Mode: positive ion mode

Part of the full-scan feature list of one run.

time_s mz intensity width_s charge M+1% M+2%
932 561.515 1.5e2 29 - - -
932 547.493 1.3e2 11 - - -
932 512.413 9.7e1 3 - - -
932 439.398 9.3e1 16 - - -
932 435.361 8.7e1 4 - - -
932 437.380 8.5e1 19 - - -
932 426.407 8.2e1 9 - - -
932 455.437 7.8e1 19 - - -
932 471.469 7.3e1 21 - - -
932 500.514 6.8e1 21 - - -
932 616.462 6.8e1 7 - - -
932 696.626 5.9e1 11 - - -
932 444.347 4.7e1 5 - - -
932 351.274 4.2e1 10 - - -
932 406.347 4.1e1 9 - - -
932 570.596 3.9e1 6 - - -
932 483.466 1.5e2 17 - - -
932 658.623 8.8e1 7 - - -
932 514.434 7.6e1 4 - - -
932 698.613 6.8e1 12 - - -
932 501.411 6.7e1 4 - - -
932 409.351 6.5e1 3 - - -
932 286.910 5.8e1 8 - - -
932 392.320 4.1e1 3 - - -
933 616.571 1.3e2 7 - - -
933 396.338 1.1e2 12 - - -
933 640.575 8.2e1 4 - - -
933 391.295 6.5e1 4 - - -
933 663.469 5.4e1 4 - - -
933 415.303 5.2e1 15 - - -
933 672.510 4.6e1 7 - - -
933 661.487 3.8e1 6 - - -
933 547.378 3.5e1 5 - - -
933 634.613 1.6e2 6 - - -
933 630.591 1.2e2 12 1 48 -
933 503.432 1.0e2 5 - - -
933 445.331 9.7e1 20 - - -
933 541.549 9.5e1 19 - - -
933 543.465 9.5e1 5 - - -
933 441.353 7.6e1 3 - - -
